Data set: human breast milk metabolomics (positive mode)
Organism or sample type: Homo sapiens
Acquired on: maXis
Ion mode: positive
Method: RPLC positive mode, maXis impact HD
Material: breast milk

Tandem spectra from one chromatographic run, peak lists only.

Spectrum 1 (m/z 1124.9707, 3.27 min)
Large: [310.176,540.268,629.322,1026.495,1026.999,1027.487,1066.979,1075.484,1075.977,1124.970]

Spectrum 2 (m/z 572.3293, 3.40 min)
Large: [110.071,183.150,205.116,211.145,308.189,365.203,365.706,403.208,413.730,414.730]

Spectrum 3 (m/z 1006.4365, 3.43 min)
Large: [173.130,203.102,213.087,231.098,243.134,310.175,326.170,473.227,540.267,541.267]

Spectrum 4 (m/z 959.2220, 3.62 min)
Large: [183.148,211.144,286.176,287.178]
Small: [110.069,184.154,189.124,212.151,858.402,858.917]

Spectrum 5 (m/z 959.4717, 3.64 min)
Large: [86.099,143.117,171.113,183.151,189.120,211.145,286.178,287.180,345.209,729.782]

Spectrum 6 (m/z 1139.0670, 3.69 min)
Large: [138.053,183.148,189.124,211.142,261.158,286.176,287.178,288.184,366.143,385.250]

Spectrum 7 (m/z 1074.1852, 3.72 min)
Large: [183.150,211.144,286.176,287.179]
Small: [138.059,189.124,244.092,285.155,385.247,946.428]

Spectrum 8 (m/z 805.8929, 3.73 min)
Large: [134.065,183.148,184.154,189.122,211.146,216.098,244.094,286.176,523.291,692.319]

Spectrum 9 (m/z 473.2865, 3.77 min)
Large: [102.090,123.116,128.104,184.169,473.287]
Small: [100.055,107.089,288.137,435.213,470.327]

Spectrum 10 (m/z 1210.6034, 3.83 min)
Large: [126.055,138.055,168.067,183.152,186.076,204.088,286.175,287.180,366.136,1067.493]

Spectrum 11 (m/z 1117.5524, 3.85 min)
Large: [135.008,138.055,142.959,168.062,274.094,286.176,286.843,302.173,366.140,974.463]

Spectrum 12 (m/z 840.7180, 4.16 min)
Large: [84.080,110.073,129.101,130.066,136.075,155.082,159.090,169.132,186.122,201.122]

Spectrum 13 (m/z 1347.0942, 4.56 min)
Large: [120.082,129.102,136.076,138.055,169.136,186.075,201.124,274.095,366.139,509.316]

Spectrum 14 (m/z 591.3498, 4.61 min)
Large: [191.086,233.132,278.191,279.192]
Small: [91.019,105.069,218.109,234.134,251.918,280.195]

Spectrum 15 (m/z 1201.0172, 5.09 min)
Large: [120.079,136.075,183.150,185.091,211.142,226.121,268.128,327.166,436.256,624.371]

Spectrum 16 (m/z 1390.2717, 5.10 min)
Large: [120.079,129.102,138.054,168.065,169.093,204.085,268.167,284.124,366.142,913.136]

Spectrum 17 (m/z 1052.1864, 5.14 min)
Large: [101.070,115.087,120.082,136.075,183.147,204.087,211.145,226.118,268.164,388.160]

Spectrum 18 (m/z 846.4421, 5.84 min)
Large: [119.086,120.089,135.080,281.139,415.211,416.213,437.194]
Small: [129.055,136.083,147.067]

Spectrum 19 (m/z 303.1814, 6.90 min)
Large: [98.984,119.001,121.014,122.015,153.007,155.019,156.996,171.015,189.027]
Small: [111.121]

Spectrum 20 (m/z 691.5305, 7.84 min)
Large: [691.531]
Small: [239.237,240.130,241.022,241.127,243.017,359.243,379.260,405.215,461.240]

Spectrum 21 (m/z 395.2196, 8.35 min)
Large: [141.019,143.001,158.997,170.995,173.011,174.990,176.984,185.011,187.006,189.006]

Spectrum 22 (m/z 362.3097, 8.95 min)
Large: [91.054,105.070,107.091,133.102,161.133,171.117,173.135,213.178,282.119,288.165]

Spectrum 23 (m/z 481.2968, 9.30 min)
Large: [95.088,140.068,149.144,184.891,235.056,324.210,332.955,481.296]
Small: [197.063,349.181]

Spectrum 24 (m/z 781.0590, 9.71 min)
Large: [87.044,117.090,145.086,184.889,203.127,204.128,229.144,234.176,286.818,360.204]

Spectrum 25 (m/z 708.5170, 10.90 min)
Large: [495.268,496.274,497.273,551.329,552.331,607.392,608.395,663.456,664.462,665.466]

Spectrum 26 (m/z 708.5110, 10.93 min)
Large: [439.204,495.266,496.270,551.328,552.332,607.390,608.394,609.397,663.452,664.456]

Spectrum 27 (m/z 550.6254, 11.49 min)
Large: [344.226,550.625]
Small: [98.953,158.963,292.890,296.331,298.337,320.867,424.357,503.348]

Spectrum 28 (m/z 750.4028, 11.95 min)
Large: [709.376,710.378,711.374,712.376]
Small: [121.065,137.059,247.213,710.262,713.369,750.408]

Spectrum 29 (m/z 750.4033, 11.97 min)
Large: [709.377,710.378,711.375,712.379]
Small: [291.232,311.128,402.185,632.598,710.487,713.373]

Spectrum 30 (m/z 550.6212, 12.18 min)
Large: [90.977,147.964,255.241,298.349,501.297,550.625]
Small: [164.973,273.109,299.272,321.201]

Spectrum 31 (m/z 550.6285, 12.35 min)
Large: [137.095,193.080,298.339,371.831,406.304,510.358,547.298,550.631]
Small: [235.130,249.141]

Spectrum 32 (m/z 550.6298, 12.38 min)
Large: [298.359,332.158,353.129,463.652,501.395,530.474,547.340,550.628]
Small: [302.962,361.286]

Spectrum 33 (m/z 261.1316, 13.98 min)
Large: [122.058,147.076,149.058,161.099,164.111,167.075,189.093,234.125,261.132]
Small: [123.046]

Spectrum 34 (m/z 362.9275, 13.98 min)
Large: [90.980,123.049,158.965,181.080,226.950,248.137,335.171,347.095,361.147,361.215]

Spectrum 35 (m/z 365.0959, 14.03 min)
Large: [90.973,158.961,365.096]
Small: [102.125,137.082,182.890,184.884,185.038,226.946,347.079]
